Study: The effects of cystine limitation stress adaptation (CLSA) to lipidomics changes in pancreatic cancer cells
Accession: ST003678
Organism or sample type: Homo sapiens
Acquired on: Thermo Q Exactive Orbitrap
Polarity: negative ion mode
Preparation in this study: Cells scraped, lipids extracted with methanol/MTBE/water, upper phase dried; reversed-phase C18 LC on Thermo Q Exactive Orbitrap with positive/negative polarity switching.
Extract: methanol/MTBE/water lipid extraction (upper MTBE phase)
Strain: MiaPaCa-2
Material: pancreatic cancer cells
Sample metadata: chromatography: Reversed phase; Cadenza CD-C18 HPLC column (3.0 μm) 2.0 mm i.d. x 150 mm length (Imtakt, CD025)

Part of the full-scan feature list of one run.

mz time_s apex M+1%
346.1594 21 5.0e4 -
379.1979 25 5.3e4 -
327.1453 33 5.8e4 -
583.2619 40 5.0e4 -
160.9770 42 4.9e4 -
366.1409 45 4.6e4 -
419.0330 48 5.1e4 -
423.0079 48 5.1e4 -
451.2192 48 4.7e4 -
269.1759 50 5.3e4 -
389.1074 50 4.7e4 -
444.9731 50 4.6e4 -
563.2721 52 5.1e4 -
485.0009 52 4.8e4 -
255.0489 52 4.7e4 -
257.0668 52 4.6e4 -
554.2485 54 5.3e4 -
577.2130 54 5.3e4 -
315.1815 54 5.1e4 -
494.1884 54 4.8e4 -
405.0173 56 6.2e4 -
469.0297 56 4.9e4 -
391.0015 58 6.5e4 -
603.2661 58 5.0e4 -
222.9654 58 4.7e4 -
207.9317 60 7.0e4 -
331.1031 60 6.5e4 -
215.1656 62 6.9e4 -
227.0548 64 5.0e4 -
627.2895 64 4.7e4 -
487.2184 65 5.5e4 -
191.9470 69 4.9e4 -
158.9762 71 3.0e5 -
144.9244 71 2.2e5 -
492.2092 71 5.8e4 -
507.2448 75 5.0e4 -
593.2827 77 6.3e4 -
440.1777 77 5.8e4 -
497.2241 81 6.3e4 -
219.1030 81 5.7e4 -
358.9953 81 4.8e4 -
381.1771 83 5.8e4 -
438.1621 83 5.4e4 -
306.1277 83 5.3e4 -
451.1826 85 6.8e4 -
301.1659 85 6.2e4 -
245.1395 85 5.6e4 -
182.9891 85 5.3e4 -
158.9763 87 4.1e5 -
144.9244 87 3.4e5 -
150.0569 87 5.1e4 -
254.9266 87 4.8e4 -
336.0938 87 4.7e4 -
449.2398 89 5.0e4 -
331.1764 90 6.2e4 -
346.1594 90 5.8e4 -
191.1085 90 4.9e4 -
583.2612 90 4.8e4 -
349.0133 93 6.0e4 -
351.0090 93 4.7e4 -
154.9751 94 4.8e5 -
190.9292 94 2.8e5 -
326.9042 94 7.8e4 -
281.0255 94 5.7e4 -
147.0308 94 4.8e4 -
459.2238 96 6.9e4 -
230.0285 96 5.5e4 -
417.1396 96 5.1e4 -
233.0670 96 4.8e4 -
461.1657 98 6.7e4 -
505.1916 98 6.5e4 -
181.9480 98 5.4e4 -
561.2563 98 4.9e4 -
186.1142 99 6.1e4 -
313.2386 101 5.2e4 -
212.9798 101 4.7e4 -
158.9763 103 5.1e5 -
144.9244 103 4.2e5 -
249.9782 103 1.3e5 -
159.9764 103 8.1e4 -
247.0010 103 4.8e4 -
503.1750 106 1.2e5 -
265.9505 110 4.2e5 -
312.0951 113 5.1e5 -
195.0435 113 2.0e5 -
287.1137 116 5.0e5 -
226.9665 116 4.9e5 -
371.0966 116 4.6e5 -
299.1140 116 4.5e5 -
385.1122 116 4.4e5 -
295.0955 116 4.2e5 -
298.9432 116 3.5e5 -
239.0929 116 3.4e5 -
373.1122 116 3.4e5 -
189.0775 116 3.1e5 -
329.1245 116 3.0e5 -
293.0800 116 3.0e5 -
225.0621 116 2.9e5 -
313.1296 116 2.8e5 -
359.1720 116 2.6e5 -
343.1401 116 2.5e5 -
197.9638 116 2.3e5 -
167.0721 116 2.3e5 -
332.0594 116 2.3e5 -
371.1714 116 2.0e5 -
387.1278 116 1.9e5 -
375.2029 116 1.8e5 -
285.0979 116 1.8e5 -
399.1654 116 1.7e5 -
269.1031 116 1.6e5 -
429.1383 116 1.4e5 -
401.1446 116 1.3e5 -
321.1560 116 1.2e5 -
427.1591 116 7.3e4 -
315.0703 116 7.3e4 -
157.0878 119 5.3e5 -
207.1031 119 5.3e5 -
307.0956 119 4.2e5 -
463.1615 119 4.0e5 -
213.1139 119 4.0e5 -
197.1553 119 4.0e5 -
247.1189 119 3.9e5 -
217.1086 119 3.8e5 -
327.1454 119 3.7e5 -
227.0931 119 3.6e5 -
197.0826 119 3.5e5 -
231.1242 119 3.5e5 -
305.1608 119 3.5e5 -
283.1189 119 3.2e5 -
271.1189 119 3.1e5 -
203.0933 119 3.1e5 -
315.1453 119 3.1e5 -
347.1717 119 3.0e5 -
229.1085 119 3.0e5 -
279.1006 119 2.9e5 -
155.0723 119 2.5e5 -
205.1086 119 2.4e5 -
291.1452 119 2.3e5 -
253.1085 119 2.1e5 -
219.0879 119 2.0e5 -
321.1111 119 1.8e5 -
413.1434 119 1.8e5 -
179.0358 119 1.7e5 -
337.1424 119 1.7e5 -
401.1819 119 1.6e5 -
251.0693 119 1.5e5 -
301.0925 119 1.5e5 -
225.1137 119 1.5e5 -
151.0409 119 1.4e5 -
291.1086 119 1.3e5 -
411.1644 119 7.6e4 -
473.2023 119 6.9e4 -
215.1293 123 5.1e5 -
275.1137 123 4.9e5 -
243.1240 123 4.7e5 -
245.1396 123 4.5e5 -
303.1452 123 4.4e5 -
287.1502 123 4.2e5 -
152.0362 123 4.1e5 -
203.1295 123 3.9e5 -
255.1240 123 3.8e5 -
169.0878 123 3.7e5 -
447.1347 123 3.7e5 -
242.1766 123 3.7e5 -
317.1609 123 3.6e5 -
285.1346 123 3.4e5 -
329.1610 123 3.3e5 -
233.1035 123 3.2e5 -
341.1609 123 2.7e5 -
193.0876 123 2.5e5 -
309.1111 123 2.3e5 -
283.1552 123 2.2e5 -
261.1347 123 2.2e5 -
343.1765 123 2.0e5 -
337.1061 123 2.0e5 -
365.1375 123 2.0e5 -
281.1162 123 2.0e5 -
305.1163 123 2.0e5 -
298.0935 123 2.0e5 -
265.1212 123 1.9e5 -
353.1376 123 1.9e5 -
183.1034 123 1.8e5 -
357.1555 123 1.7e5 -
303.1815 123 1.6e5 -
401.2189 123 9.8e4 -
389.2185 123 9.4e4 -
369.1921 123 9.1e4 -
141.0931 123 9.0e4 -
399.2026 123 9.0e4 -
323.1268 123 8.8e4 -
349.1421 123 8.6e4 -
163.0410 123 8.1e4 -
286.1297 123 6.5e4 -
255.1604 126 5.5e5 -
185.1190 126 5.0e5 -
311.1505 126 4.9e5 -
205.8402 126 4.7e5 -
259.1661 126 4.7e5 -
199.1346 126 4.7e5 -
257.1397 126 4.5e5 -
166.0518 126 4.1e5 -
269.1758 126 4.1e5 -
491.1924 126 4.0e5 -
259.1551 126 3.8e5 -
271.1552 126 3.8e5 -
299.1506 126 3.6e5 -
275.1499 126 3.6e5 -
301.1658 126 3.3e5 -
217.1449 126 3.3e5 -
238.0724 126 3.2e5 -
388.2344 126 2.4e5 -
315.1816 126 2.4e5 -
285.1709 126 2.2e5 -
345.1923 126 1.9e5 -
387.2030 126 1.7e5 -
183.1397 126 1.6e5 -
305.1527 126 9.8e4 -
431.2294 126 9.2e4 -
168.0310 126 8.4e4 -
287.2230 126 7.9e4 -
331.1315 126 7.4e4 -
361.2237 126 7.0e4 -
213.1502 129 5.4e5 -
307.1765 129 4.9e5 -
277.1578 129 4.5e5 -
209.1552 129 3.2e5 -
323.0905 129 2.3e5 -
289.1215 129 2.2e5 -
367.1373 129 2.0e5 -
285.2074 129 2.0e5 -
425.1588 129 1.8e5 -
341.1973 129 1.7e5 -
319.1766 129 1.5e5 -
437.1384 129 1.4e5 -
317.0781 129 1.4e5 -
413.2193 129 1.2e5 -
197.1190 129 7.7e4 -
357.2288 129 6.7e4 -
313.1660 132 5.4e5 -
274.0002 132 3.6e5 -
294.9824 132 3.3e5 -
297.1709 132 2.7e5 -
231.1605 132 2.0e5 -
281.1760 132 1.8e5 -
295.1916 132 1.7e5 -
311.0899 132 1.7e5 -
343.2130 132 1.4e5 -
329.1974 132 1.4e5 -
317.1970 132 1.3e5 -
381.1325 132 1.3e5 -
223.1344 132 1.3e5 -
355.2131 132 1.0e5 -
441.2497 132 1.0e5 -
251.1657 132 6.5e4 -
250.1450 132 6.4e4 -
402.0068 135 5.6e5 -
280.1557 135 4.3e5 -
325.1661 135 2.7e5 -
488.2378 135 2.6e5 -
355.1767 135 2.0e5 -
339.1815 135 1.5e5 -
571.1669 135 1.5e5 -
313.2024 135 1.4e5 -
245.1760 135 1.3e5 -
385.2235 135 1.3e5 -
281.1396 135 1.1e5 -
383.2445 135 1.1e5 -
361.1873 135 9.7e4 -
311.9748 135 9.5e4 -
407.1693 138 3.7e5 -
211.1345 138 3.5e5 -
227.1658 138 2.9e5 -
195.1397 138 2.6e5 -
276.1605 138 2.4e5 -
297.2074 138 1.8e5 -
279.1602 138 1.4e5 -
223.0204 138 9.1e4 -
371.2079 138 8.9e4 -
201.1502 142 5.6e5 -
499.1716 142 4.9e5 -
235.1707 142 2.2e5 -
308.1142 142 1.5e5 -
331.2130 142 9.9e4 -
243.1967 145 4.3e5 -
339.1204 145 3.2e5 -
311.2231 145 2.8e5 -
313.2387 145 2.0e5 -
549.2546 145 1.2e5 -
311.1865 145 1.1e5 -
330.1925 145 8.0e4 -
155.0360 145 8.0e4 -
143.1086 145 7.9e4 -
162.0206 145 4.9e4 -
333.1709 145 4.7e4 -
241.1813 148 5.6e5 -
225.1501 148 4.7e5 -
419.2303 148 4.2e5 -
255.1968 148 3.8e5 -
380.1930 148 3.1e5 -
243.1603 148 3.0e5 -
299.1867 148 2.8e5 -
384.9356 148 1.2e5 -
327.2181 148 1.0e5 -
397.1850 148 8.9e4 -
371.2444 148 8.3e4 -
396.2524 151 3.6e5 -
335.2079 151 2.7e5 -
239.0677 151 2.3e5 -
344.0780 151 2.2e5 -
325.2388 151 2.1e5 -
322.1301 151 1.6e5 -
269.0641 151 1.4e5 -
278.1399 151 1.4e5 -
301.2023 151 1.3e5 -
341.2337 151 1.3e5 -
337.0296 151 1.1e5 -
433.1409 151 1.1e5 -
259.1915 151 1.0e5 -
461.2398 151 9.8e4 -
323.1348 151 7.8e4 -
389.2551 151 5.3e4 -
154.9751 154 4.8e5 -
257.2124 154 2.2e5 -
310.1299 154 2.1e5 -
271.1915 154 1.9e5 -
230.9562 154 1.8e5 -
389.1460 154 1.5e5 -
477.1982 154 1.3e5 -
474.8797 154 1.3e5 -
533.2602 154 1.2e5 -
459.2241 154 1.2e5 -
415.1611 154 1.0e5 -
535.2756 154 9.9e4 -
419.1564 154 9.6e4 -
503.2500 154 5.8e4 -
362.1547 154 5.0e4 -
577.2883 154 5.0e4 -
462.2842 157 1.8e5 -
239.1656 157 1.6e5 -
521.2606 157 1.5e5 -
310.9312 157 1.5e5 -
445.2084 157 1.4e5 -
411.2871 157 1.4e5 -
505.2293 157 1.2e5 -
487.2179 157 1.1e5 -
393.1776 157 1.1e5 -
489.2344 157 9.9e4 -
530.2709 157 9.7e4 -
407.1565 157 9.5e4 -
444.9731 157 9.4e4 -
399.1666 157 9.3e4 -
216.0963 157 8.7e4 -
491.2139 159 1.9e5 -
461.2035 159 1.7e5 -
393.1924 159 1.2e5 -
465.2351 159 1.0e5 -
305.0233 159 8.9e4 -
417.2137 159 8.6e4 -
505.2657 159 8.3e4 -
436.1926 159 6.7e4 -
417.1400 159 5.1e4 -
563.2725 159 5.0e4 -
501.2340 159 5.0e4 -
277.1447 161 3.6e5 -
157.1243 161 2.0e5 -
297.1533 161 2.0e5 -
476.8766 161 1.3e5 -
306.1716 161 1.0e5 -
547.2395 161 1.0e5 -
267.1967 161 9.9e4 -
449.1668 161 9.7e4 -
519.2079 161 9.0e4 -
611.2950 161 8.3e4 -
405.2141 161 8.1e4 -
465.2532 163 2.6e5 16
387.2183 163 2.2e5 -
486.2250 163 2.0e5 -
345.1194 163 1.6e5 -
401.1073 163 9.9e4 -
180.9902 163 9.8e4 -
563.2355 163 8.1e4 -
241.0335 163 8.0e4 -
309.2075 163 7.3e4 -
216.0136 163 6.8e4 -
229.1813 165 3.1e5 -
257.1761 165 2.2e5 -
329.2338 165 1.0e5 -
459.1872 165 9.2e4 -
219.1031 165 6.2e4 -
154.0156 165 5.7e4 -
451.2190 165 5.5e4 -
314.9682 168 5.5e5 14
362.9708 168 3.3e5 -
313.1812 168 1.3e5 -
343.1706 168 1.1e5 -
466.1936 168 9.1e4 -
437.0238 168 6.3e4 -
303.1818 168 6.0e4 -
429.1773 168 5.7e4 -
437.2917 170 2.6e5 27
